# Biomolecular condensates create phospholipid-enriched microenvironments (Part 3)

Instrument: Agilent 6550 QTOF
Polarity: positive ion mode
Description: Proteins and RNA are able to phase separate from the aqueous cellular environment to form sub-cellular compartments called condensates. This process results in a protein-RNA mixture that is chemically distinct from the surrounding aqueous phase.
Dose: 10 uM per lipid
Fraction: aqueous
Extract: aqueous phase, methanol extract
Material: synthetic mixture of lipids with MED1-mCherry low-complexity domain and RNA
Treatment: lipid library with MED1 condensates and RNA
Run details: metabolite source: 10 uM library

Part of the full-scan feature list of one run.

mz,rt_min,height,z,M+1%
367.094,12.32,6.9e4,-,-
129.066,12.63,4.5e5,1,6
314.136,13.03,1.2e5,-,-
224.129,13.08,4.0e5,1,13
194.118,13.33,7.0e4,-,-
399.072,13.68,8.1e5,1,20
370.045,13.68,4.6e4,-,-
398.075,13.69,2.0e5,-,-
85.076,14.04,4.3e4,-,-
433.282,14.05,6.5e4,-,-
450.308,14.05,5.6e4,-,-
531.201,14.05,5.4e4,-,-
141.114,14.07,2.0e6,1,7
371.076,14.55,9.5e4,-,-
293.171,14.57,1.2e6,-,-
292.114,14.57,2.7e5,-,-
189.087,14.57,7.4e4,-,-
385.091,14.57,6.4e4,-,-
247.093,14.62,5.7e4,-,-
310.202,14.68,6.7e4,-,-
147.113,14.72,5.2e4,-,-
258.111,14.80,2.3e6,1,8
336.088,14.80,3.0e5,1,14
362.084,14.80,5.9e4,-,-
237.112,14.87,7.2e4,-,-
221.117,14.87,5.9e4,-,-
174.076,14.88,5.7e4,-,-
307.115,14.90,1.2e7,1,12
118.123,15.71,7.7e4,-,-
321.130,15.94,2.1e5,-,-
351.152,16.50,5.4e5,1,15
629.153,16.57,5.3e4,-,-
315.081,16.67,6.6e6,1,10
365.167,16.67,2.4e5,-,-
294.206,16.67,5.2e4,-,-
329.097,16.77,2.9e6,1,12
314.096,16.83,1.8e5,-,-
367.094,16.92,1.6e5,-,-
412.282,16.92,6.4e4,1,31
368.255,16.93,1.1e5,-,-
651.135,16.93,4.5e4,1,25
343.112,16.98,9.9e4,-,-
351.228,17.00,1.4e5,-,-
335.233,17.13,4.5e4,-,-
367.992,17.40,1.1e5,-,-
346.010,17.46,2.1e5,-,-
389.974,17.48,7.4e4,1,15
147.113,17.73,4.2e4,-,-
337.062,17.83,3.1e5,-,-
381.026,17.88,1.0e5,-,-
433.005,17.88,5.4e4,-,-
226.988,17.88,4.4e4,-,-
241.004,17.89,3.6e4,-,-
186.996,17.91,5.5e5,-,-
104.993,17.93,6.5e5,-,-
268.999,17.93,6.0e5,-,-
64.015,17.93,1.2e5,-,-
351.002,17.93,1.2e5,1,10
403.008,17.93,4.2e4,1,13
338.065,17.93,3.7e4,-,-
359.044,17.96,1.7e5,1,14
270.002,17.98,4.0e4,-,-
218.937,18.12,3.7e4,-,-
351.078,18.44,4.0e4,-,-
412.282,19.05,4.2e4,1,32
343.111,19.17,1.2e5,-,-
314.096,19.38,2.1e5,-,-
329.097,19.56,4.0e6,-,-
330.100,19.63,4.6e5,-,-
331.101,19.68,8.4e4,-,-
315.081,19.75,7.6e6,1,10
295.103,20.85,1.1e5,-,-
351.152,21.10,1.2e6,1,14
365.168,21.38,6.9e5,-,-
366.170,21.43,1.0e5,1,20
293.099,21.78,5.9e6,-,-
294.102,21.91,6.1e5,-,-
160.061,22.03,7.6e4,-,-
313.984,23.04,1.3e5,-,-
327.999,23.14,4.2e4,-,-
318.939,23.15,7.5e4,1,18
174.076,23.62,7.0e4,-,-
292.114,23.70,3.8e5,-,-
308.118,23.72,1.6e6,1,17
307.115,23.82,1.4e7,-,-
321.130,23.82,2.7e5,-,-
235.093,23.95,4.9e5,-,-
322.133,23.98,4.0e4,-,-
236.096,24.01,4.9e4,-,-
249.108,24.11,4.7e4,-,-
351.152,24.68,3.9e5,1,16
315.081,24.92,2.5e6,1,10
343.111,25.05,6.3e4,-,-
369.241,25.09,3.7e4,-,-
383.254,25.49,1.1e5,1,24
170.129,25.55,1.4e6,1,9
265.178,25.55,1.1e5,1,15
156.114,25.55,8.9e4,-,-
111.092,25.55,7.9e4,-,-
369.010,25.55,4.9e4,-,-
